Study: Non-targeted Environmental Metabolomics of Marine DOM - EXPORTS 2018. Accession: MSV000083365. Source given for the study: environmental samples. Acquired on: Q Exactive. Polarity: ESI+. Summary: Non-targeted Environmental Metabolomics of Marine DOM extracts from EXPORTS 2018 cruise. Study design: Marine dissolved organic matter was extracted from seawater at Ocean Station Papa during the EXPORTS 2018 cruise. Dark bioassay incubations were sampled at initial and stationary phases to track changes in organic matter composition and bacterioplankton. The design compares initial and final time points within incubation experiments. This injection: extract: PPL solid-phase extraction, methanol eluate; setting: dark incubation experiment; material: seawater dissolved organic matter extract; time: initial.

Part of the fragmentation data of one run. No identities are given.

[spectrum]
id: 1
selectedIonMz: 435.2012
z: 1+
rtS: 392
81.0702 (442)
83.0495 (365)
93.0700 (502)
95.0491 (391)
99.0442 (399)
107.0859 (642)
109.0651 (575)
119.0856 (490)
121.1014 (366)
123.0806 (366)
133.1013 (491)
135.0809 (549)
145.1015 (457)
147.0807 (463)
147.1170 (372)
151.0753 (339)
157.1013 (486)
159.0806 (453)
161.0961 (393)
173.0960 (424)
175.1122 (352)
177.0912 (350)
187.1117 (346)
197.1329 (397)
203.1070 (349)
215.1068 (337)
217.1226 (392)
311.1646 (366)
325.1803 (476)
343.1535 (353)
353.1752 (696)
357.1710 (604)
371.1874 (812)
389.1968 (377)
399.1792 (513)
417.1918 (999)

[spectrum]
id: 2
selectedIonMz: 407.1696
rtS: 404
93.0699 (101)
95.0493 (87)
95.0856 (95)
107.0855 (128)
109.0649 (109)
109.1013 (97)
119.0857 (130)
121.1015 (105)
123.0805 (97)
133.1015 (85)
135.0804 (101)
157.1015 (96)
159.1172 (94)
171.1171 (85)
187.1117 (81)
213.1275 (87)
215.1071 (85)
225.1277 (82)
255.1388 (136)
269.1545 (85)
297.1489 (115)
297.1851 (88)
301.1436 (90)
311.1644 (88)
315.1589 (82)
325.1798 (125)
329.1389 (98)
343.1544 (141)
343.1874 (130)
361.1644 (131)
371.1473 (104)
371.1864 (174)
375.1400 (103)
389.1521 (172)
389.2010 (216)
407.1673 (999)

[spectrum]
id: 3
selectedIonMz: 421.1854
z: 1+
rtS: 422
89.0597 (113)
95.0490 (92)
95.0852 (90)
97.0645 (91)
99.0440 (117)
107.0856 (130)
109.0645 (101)
109.1010 (83)
119.0852 (99)
121.1009 (77)
123.0805 (120)
135.0800 (102)
143.0848 (88)
145.1013 (108)
151.0751 (87)
157.1010 (102)
161.0958 (83)
171.1164 (96)
173.0956 (86)
177.0903 (84)
183.1160 (77)
187.1109 (88)
197.1317 (79)
211.1477 (77)
255.1373 (80)
269.1533 (90)
329.1737 (78)
357.1674 (117)
357.2054 (94)
375.1784 (90)
385.1579 (114)
385.2010 (101)
389.1555 (120)
403.1709 (220)
403.2138 (86)
421.1818 (999)

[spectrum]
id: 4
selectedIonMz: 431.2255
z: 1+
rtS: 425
79.0547 (481)
81.0702 (495)
83.0495 (500)
93.0700 (445)
95.0492 (557)
95.0858 (554)
97.0650 (671)
105.0700 (554)
107.0855 (536)
109.0650 (617)
109.1016 (425)
119.0854 (741)
123.0418 (711)
123.0806 (656)
131.0857 (418)
135.0806 (433)
145.1013 (504)
147.0807 (439)
147.1167 (495)
151.0753 (517)
153.0910 (420)
157.1015 (498)
159.0807 (415)
161.0963 (554)
171.1171 (485)
191.1057 (397)
209.0787 (395)
225.1279 (426)
229.1225 (411)
353.1754 (453)
367.1895 (655)
385.2037 (579)
389.2149 (597)
399.1431 (513)
413.1545 (681)
413.2016 (999)

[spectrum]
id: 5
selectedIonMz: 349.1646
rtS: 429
95.0854 (95)
107.0856 (130)
109.0651 (102)
119.0857 (99)
121.1014 (105)
123.0804 (99)
133.1010 (108)
135.0806 (98)
145.1012 (132)
157.1015 (127)
159.1171 (101)
171.1168 (126)
173.0962 (106)
173.1326 (97)
185.1324 (104)
187.1117 (127)
197.1324 (133)
201.1274 (120)
211.1477 (98)
225.1283 (108)
229.1228 (124)
243.1381 (124)
257.1541 (157)
271.1329 (112)
271.1671 (100)
285.1483 (235)
285.1847 (122)
289.1436 (118)
303.1588 (278)
303.1949 (96)
313.1432 (173)
313.1795 (158)
317.1371 (118)
331.1536 (328)
331.1904 (277)
349.1622 (999)

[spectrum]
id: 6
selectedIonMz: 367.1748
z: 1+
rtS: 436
95.0856 (298)
105.0700 (273)
107.0853 (287)
109.0648 (366)
109.1010 (320)
121.1011 (299)
123.0417 (482)
123.0806 (267)
133.1011 (279)
135.0804 (268)
137.0585 (301)
149.0963 (251)
159.1170 (325)
161.0960 (327)
173.0958 (248)
179.1068 (248)
187.1115 (256)
189.0909 (262)
191.1069 (242)
193.0842 (234)
237.1100 (491)
243.1377 (254)
261.1486 (239)
271.1327 (316)
285.1490 (269)
289.1435 (268)
303.1591 (413)
307.1536 (239)
321.1711 (304)
331.1529 (370)
331.1910 (255)
332.1573 (351)
349.1641 (495)
349.2016 (294)
350.1664 (321)
367.1783 (999)

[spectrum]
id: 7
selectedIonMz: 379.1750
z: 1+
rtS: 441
81.0701 (124)
93.0700 (103)
95.0856 (125)
97.0648 (91)
105.0699 (92)
107.0855 (135)
119.0856 (127)
121.1011 (112)
123.0809 (107)
133.1013 (161)
135.0802 (102)
145.1012 (137)
147.0810 (95)
157.1013 (116)
161.0967 (107)
171.1168 (137)
173.0963 (97)
177.0908 (90)
187.1118 (105)
199.1122 (99)
213.1277 (101)
241.1235 (120)
269.1537 (93)
273.1491 (122)
297.1481 (121)
301.1430 (102)
301.1800 (93)
315.1592 (249)
315.1949 (103)
319.1530 (122)
333.1683 (156)
343.1571 (152)
343.1859 (141)
361.1637 (289)
361.2018 (187)
379.1728 (999)

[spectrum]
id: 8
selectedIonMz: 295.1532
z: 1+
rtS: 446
93.0701 (54)
95.0857 (57)
105.0700 (53)
107.0855 (81)
109.0649 (54)
109.1012 (64)
119.0855 (74)
121.1012 (60)
123.0419 (62)
123.0806 (93)
133.1015 (75)
135.0807 (54)
145.1014 (63)
147.1169 (71)
157.1012 (61)
161.0963 (65)
161.1334 (53)
165.0909 (54)
171.1167 (60)
175.1120 (75)
179.0687 (60)
189.1273 (80)
195.1005 (63)
203.1064 (60)
203.1432 (61)
217.1225 (138)
231.1382 (105)
235.1322 (95)
237.1100 (152)
245.1170 (54)
249.1476 (91)
259.1326 (67)
263.1276 (92)
277.1438 (142)
277.1804 (65)
295.1519 (999)

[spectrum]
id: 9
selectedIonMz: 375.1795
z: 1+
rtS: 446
83.0492 (22)
93.0700 (22)
97.0651 (29)
107.0855 (22)
109.0649 (30)
109.1012 (20)
119.0856 (26)
121.1015 (20)
123.0806 (23)
131.0854 (24)
133.1013 (29)
135.0802 (28)
145.1010 (26)
147.0806 (20)
149.0961 (20)
157.1012 (30)
159.1168 (22)
169.1012 (21)
171.1169 (25)
177.0905 (24)
183.1167 (24)
187.1119 (22)
269.1539 (28)
283.1693 (24)
297.1486 (32)
311.1636 (47)
313.1411 (24)
315.1589 (26)
329.1744 (46)
331.1888 (20)
339.1955 (32)
343.1536 (23)
357.1306 (40)
357.1692 (70)
357.2062 (42)
375.1783 (999)

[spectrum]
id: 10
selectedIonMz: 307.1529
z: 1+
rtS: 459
105.0699 (99)
107.0855 (137)
109.0650 (114)
109.1012 (110)
119.0856 (103)
121.1013 (117)
123.0808 (88)
133.1012 (157)
134.1045 (111)
145.1011 (111)
149.0959 (100)
151.0756 (155)
151.1120 (129)
152.1153 (105)
159.1172 (130)
170.1255 (115)
173.0962 (106)
173.1327 (95)
187.1117 (114)
189.1276 (115)
201.1278 (105)
205.1225 (107)
207.1377 (101)
219.1372 (86)
229.1228 (135)
231.1379 (89)
233.1176 (126)
243.1380 (143)
247.1326 (130)
261.1486 (152)
261.1847 (97)
271.1330 (87)
271.1693 (128)
289.1433 (205)
289.1798 (244)
307.1520 (999)

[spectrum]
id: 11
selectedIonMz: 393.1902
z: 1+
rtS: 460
81.0701 (78)
83.0492 (99)
93.0698 (129)
95.0490 (104)
95.0856 (85)
97.0649 (91)
107.0854 (157)
109.0648 (120)
109.1013 (131)
119.0853 (119)
121.1013 (117)
123.0804 (91)
133.1012 (93)
135.0805 (91)
145.1012 (121)
147.0809 (80)
149.0969 (110)
151.0750 (89)
159.1169 (84)
161.0961 (103)
171.1168 (99)
183.1169 (79)
187.1120 (81)
209.1331 (79)
269.1533 (89)
283.1694 (104)
297.1482 (88)
311.1640 (112)
315.1590 (84)
329.1747 (133)
333.1694 (94)
347.1854 (103)
357.1700 (170)
361.1643 (125)
375.1793 (215)
393.1882 (999)

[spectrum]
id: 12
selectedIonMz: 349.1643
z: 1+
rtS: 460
93.0698 (84)
95.0857 (118)
107.0856 (131)
109.0649 (84)
119.0856 (119)
121.0649 (84)
121.1014 (93)
123.0802 (88)
133.1011 (108)
135.0802 (86)
145.1014 (91)
151.0758 (92)
157.1012 (108)
159.1172 (122)
161.0960 (102)
173.0961 (86)
183.1169 (83)
197.1328 (98)
229.1222 (80)
243.1382 (101)
248.9768 (82)
257.1543 (104)
271.1335 (95)
271.1693 (79)
285.1483 (140)
285.1849 (168)
289.1434 (97)
289.1798 (81)
303.1591 (186)
303.1952 (99)
313.1427 (104)
313.1797 (184)
317.1370 (92)
331.1534 (191)
331.1904 (260)
349.1624 (999)

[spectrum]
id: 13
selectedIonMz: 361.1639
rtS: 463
93.0700 (53)
107.0855 (59)
121.1014 (49)
123.0802 (51)
133.1015 (60)
145.1014 (74)
157.1008 (58)
159.0807 (50)
159.1169 (50)
161.0962 (51)
171.1172 (55)
173.0966 (45)
183.1169 (56)
187.1123 (49)
195.1171 (48)
199.1129 (70)
209.1322 (58)
227.1434 (45)
237.1273 (47)
241.1224 (45)
255.1382 (73)
269.1541 (73)
283.1325 (46)
283.1693 (58)
297.1487 (79)
297.1850 (94)
301.1429 (66)
315.1590 (91)
315.1959 (60)
317.1717 (55)
325.1444 (62)
325.1798 (45)
329.1374 (66)
343.1531 (148)
343.1908 (114)
361.1622 (999)

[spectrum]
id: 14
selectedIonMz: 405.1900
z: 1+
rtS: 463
83.0494 (63)
93.0700 (88)
95.0493 (81)
95.0858 (111)
97.0649 (75)
107.0855 (98)
109.0648 (86)
109.1012 (71)
119.0855 (80)
121.1014 (85)
123.0802 (68)
133.1014 (75)
135.0803 (73)
145.1011 (83)
147.0804 (88)
151.0755 (82)
157.1011 (91)
159.1170 (102)
161.0963 (66)
171.1170 (74)
173.0960 (64)
183.1171 (74)
187.1116 (63)
197.1327 (68)
225.1277 (68)
299.1633 (81)
327.1586 (76)
341.1744 (102)
343.1896 (68)
345.1691 (70)
359.1853 (88)
369.1687 (95)
373.1626 (86)
387.1754 (162)
387.2170 (110)
405.1883 (999)

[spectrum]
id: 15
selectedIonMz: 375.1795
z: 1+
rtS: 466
93.0699 (36)
95.0491 (38)
95.0856 (58)
97.0648 (43)
107.0856 (37)
109.0649 (39)
119.0855 (50)
121.0645 (41)
121.1012 (39)
123.0802 (45)
133.1010 (37)
145.1012 (57)
157.1015 (50)
159.1161 (51)
161.0961 (42)
171.1167 (34)
175.1115 (36)
183.1170 (40)
189.0901 (39)
199.1120 (44)
223.1479 (36)
247.1305 (62)
255.1380 (40)
269.1537 (49)
283.1684 (44)
297.1482 (52)
311.1641 (68)
315.1595 (44)
329.1740 (69)
331.1888 (41)
339.1577 (44)
339.1962 (42)
343.1530 (46)
357.1694 (95)
357.2046 (67)
375.1779 (999)

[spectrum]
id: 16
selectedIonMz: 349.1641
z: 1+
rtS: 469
83.0493 (75)
95.0492 (86)
95.0857 (92)
107.0857 (136)
109.0646 (113)
109.1011 (102)
119.0853 (136)
121.1010 (95)
123.0806 (97)
133.1011 (125)
145.1013 (104)
151.0753 (75)
157.1013 (89)
159.1173 (104)
161.0964 (90)
171.1174 (84)
173.0967 (78)
173.1329 (75)
187.1116 (86)
225.1280 (77)
229.1225 (119)
243.1386 (106)
257.1551 (99)
271.1355 (110)
271.1660 (108)
285.1486 (146)
285.1848 (172)
289.1440 (94)
303.1589 (171)
303.1953 (94)
313.1432 (99)
313.1798 (164)
331.1531 (188)
331.1904 (279)
332.1570 (115)
349.1624 (999)

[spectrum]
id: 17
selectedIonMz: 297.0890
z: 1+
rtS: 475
81.0701 (191)
91.0542 (196)
93.0700 (251)
95.0491 (180)
95.0857 (212)
97.0649 (270)
105.0701 (204)
107.0856 (329)
109.0650 (249)
119.0855 (285)
121.1012 (296)
123.0802 (326)
131.0857 (198)
133.1012 (209)
135.0804 (228)
143.0854 (268)
145.1012 (260)
149.0961 (233)
157.1012 (231)
159.0807 (192)
159.1169 (304)
163.0752 (186)
169.1011 (253)
173.0954 (214)
177.0921 (205)
187.1117 (220)
191.1063 (187)
197.0961 (198)
205.1219 (228)
219.1377 (194)
237.1097 (255)
237.1485 (199)
261.1485 (199)
279.1613 (317)
280.1625 (272)
297.0887 (999)

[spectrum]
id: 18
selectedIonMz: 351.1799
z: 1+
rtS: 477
93.0700 (142)
95.0856 (180)
107.0856 (152)
109.0648 (177)
109.1013 (153)
119.0859 (175)
121.1015 (146)
123.0804 (177)
133.1012 (140)
135.0804 (125)
137.0963 (134)
145.1015 (149)
149.0963 (126)
157.1008 (147)
159.1172 (187)
173.0965 (137)
173.1323 (135)
175.1119 (158)
203.1066 (132)
227.1430 (127)
231.1383 (128)
235.0951 (146)
245.1533 (127)
255.1384 (136)
269.1537 (170)
273.1489 (208)
287.1639 (262)
291.1582 (136)
293.1362 (260)
305.1758 (165)
315.1589 (241)
315.1954 (127)
319.1534 (158)
333.1690 (365)
333.2061 (230)
351.1780 (999)

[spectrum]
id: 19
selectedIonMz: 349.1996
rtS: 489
219.0993 (34)
247.0943 (999)
287.1619 (16)
331.1899 (18)
349.1992 (210)

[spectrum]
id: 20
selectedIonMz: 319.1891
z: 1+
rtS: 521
95.0492 (47)
95.0856 (46)
97.0648 (58)
99.0441 (41)
105.0701 (42)
107.0855 (56)
109.0649 (51)
109.1012 (49)
119.0856 (50)
121.1012 (61)
123.0804 (57)
133.1013 (47)
135.0807 (47)
145.1015 (54)
149.0962 (50)
157.1014 (50)
159.1171 (51)
161.0963 (54)
171.1171 (62)
175.1117 (44)
185.0965 (44)
185.1325 (48)
199.1120 (44)
227.1065 (42)
227.1431 (40)
241.1232 (43)
255.1754 (56)
259.1689 (52)
273.1490 (51)
273.1841 (73)
275.1388 (43)
283.1690 (66)
287.1645 (44)
301.1432 (55)
301.1797 (132)
319.1887 (999)

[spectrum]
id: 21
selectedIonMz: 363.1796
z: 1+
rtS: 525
83.0492 (123)
95.0492 (107)
95.0855 (92)
97.0649 (89)
99.0441 (82)
105.0700 (94)
107.0855 (119)
109.0649 (145)
109.1013 (86)
119.0856 (87)
121.1012 (89)
123.0806 (140)
131.0857 (98)
133.1011 (83)
135.0805 (84)
145.1013 (83)
147.0805 (98)
149.0962 (76)
159.1171 (80)
171.1168 (106)
175.0755 (90)
175.1118 (94)
183.1171 (81)
217.1227 (79)
225.1274 (74)
267.1382 (85)
285.1491 (95)
299.1631 (75)
299.2000 (81)
303.1591 (93)
317.1738 (110)
327.1575 (131)
331.1536 (102)
345.1682 (264)
345.2071 (142)
363.1775 (999)

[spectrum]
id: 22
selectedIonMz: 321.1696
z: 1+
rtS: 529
93.0700 (108)
95.0857 (165)
107.0855 (212)
109.0647 (122)
109.1013 (135)
119.0855 (187)
121.1010 (134)
123.0802 (120)
133.1012 (152)
135.0804 (115)
147.1169 (107)
149.0961 (104)
157.1012 (116)
159.1165 (132)
173.0964 (155)
173.1329 (106)
177.0911 (118)
183.1170 (111)
191.1064 (115)
205.1220 (108)
215.1068 (105)
215.1427 (147)
219.1016 (238)
229.1225 (135)
243.1381 (138)
247.0972 (143)
257.1537 (133)
261.1493 (168)
271.1693 (129)
275.1639 (221)
285.1474 (168)
285.1852 (158)
289.1432 (112)
303.1589 (214)
303.1952 (235)
321.1676 (999)

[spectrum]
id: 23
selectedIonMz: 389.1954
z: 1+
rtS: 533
81.0701 (114)
85.0648 (87)
93.0699 (87)
95.0492 (84)
95.0857 (83)
97.0649 (99)
105.0698 (63)
107.0854 (96)
109.0649 (102)
109.1014 (72)
111.0805 (68)
119.0854 (79)
121.0647 (86)
121.1012 (86)
123.0805 (108)
133.1010 (88)
135.0802 (73)
145.1012 (74)
147.0806 (62)
147.1159 (65)
149.0960 (77)
157.1011 (78)
159.1169 (100)
171.1168 (65)
173.0960 (113)
183.1165 (75)
185.1333 (66)
311.1630 (64)
325.1799 (73)
329.1732 (60)
343.1901 (63)
353.1740 (76)
357.1676 (100)
371.1801 (126)
371.2252 (135)
389.1933 (999)

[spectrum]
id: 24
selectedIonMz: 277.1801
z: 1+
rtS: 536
81.0701 (102)
93.0700 (93)
105.0700 (78)
107.0856 (120)
109.0650 (91)
115.0756 (74)
119.0856 (88)
121.1010 (107)
123.0806 (86)
131.0854 (119)
133.1013 (80)
135.0806 (84)
137.0600 (146)
143.0854 (73)
145.1012 (82)
147.1170 (82)
149.0965 (112)
157.1017 (108)
159.1168 (91)
161.0963 (113)
171.1172 (114)
173.1324 (96)
175.1116 (129)
185.1328 (78)
199.1118 (147)
199.1484 (77)
203.1071 (97)
212.9464 (74)
217.1225 (172)
217.1587 (85)
230.9568 (87)
231.1384 (136)
231.1749 (93)
259.1330 (184)
259.1701 (187)
277.1781 (999)

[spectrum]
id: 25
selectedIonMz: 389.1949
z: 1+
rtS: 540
81.0700 (72)
83.0493 (56)
93.0699 (86)
95.0495 (59)
95.0856 (83)
97.0647 (87)
105.0697 (75)
107.0854 (91)
109.0647 (89)
109.1014 (65)
111.0804 (52)
119.0856 (69)
121.0647 (85)
121.1014 (74)
123.0805 (106)
133.1010 (51)
137.0962 (53)
145.1012 (55)
147.0802 (125)
159.0810 (51)
159.1172 (62)
161.0959 (67)
163.1113 (74)
173.0962 (65)
187.1120 (70)
215.1070 (54)
243.1380 (51)
283.1675 (60)
311.1644 (57)
325.1792 (61)
343.1890 (58)
353.1730 (82)
357.1678 (104)
371.1817 (151)
371.2226 (75)
389.1931 (999)

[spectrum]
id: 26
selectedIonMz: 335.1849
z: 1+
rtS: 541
81.0701 (139)
95.0492 (137)
95.0855 (232)
97.0648 (199)
99.0440 (130)
107.0858 (210)
109.0647 (167)
109.1012 (141)
111.0806 (140)
119.0856 (221)
121.1009 (210)
123.0807 (233)
133.1013 (139)
135.0804 (162)
137.0962 (120)
145.1013 (138)
151.0755 (126)
157.1012 (142)
159.1170 (156)
171.1171 (130)
173.1324 (146)
177.0908 (143)
198.1572 (119)
215.1437 (146)
243.1381 (134)
257.1542 (154)
271.1696 (196)
275.1638 (191)
289.1796 (183)
299.1635 (190)
299.2000 (126)
303.1570 (265)
317.1742 (378)
317.2115 (207)
318.1776 (122)
335.1832 (999)

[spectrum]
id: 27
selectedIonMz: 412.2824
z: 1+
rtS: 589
81.0701 (690)
93.0700 (372)
95.0857 (843)
97.0649 (711)
99.0444 (571)
105.0701 (449)
107.0856 (422)
109.0646 (621)
109.1011 (610)
111.0804 (540)
119.0855 (448)
121.1012 (483)
123.0804 (683)
123.1170 (307)
125.0599 (395)
131.0858 (371)
135.0800 (298)
137.0963 (418)
143.0855 (311)
145.1015 (439)
147.1166 (300)
149.0949 (364)
157.1015 (805)
159.1171 (319)
171.1174 (327)
173.1325 (309)
175.0753 (308)
175.1119 (333)
179.1070 (320)
195.1015 (287)
200.1651 (405)
304.2612 (500)
327.1602 (319)
344.1330 (999)
363.1809 (525)
371.1836 (968)

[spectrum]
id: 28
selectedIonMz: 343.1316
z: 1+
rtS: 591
81.0700 (79)
85.0651 (34)
93.0699 (43)
95.0492 (51)
95.0857 (87)
97.0650 (63)
99.0440 (35)
105.0701 (44)
107.0857 (65)
109.0649 (63)
109.1012 (69)
113.0600 (42)
119.0855 (57)
121.1014 (52)
123.0421 (50)
123.0806 (64)
123.1168 (47)
133.1011 (55)
135.0808 (47)
137.0575 (36)
137.0959 (42)
143.0853 (36)
145.1012 (45)
149.0963 (49)
157.1009 (37)
159.1169 (49)
171.1170 (43)
187.1117 (42)
223.1114 (42)
227.1438 (35)
240.2324 (61)
283.1685 (54)
311.1629 (37)
325.1425 (43)
325.1797 (49)
343.1323 (999)
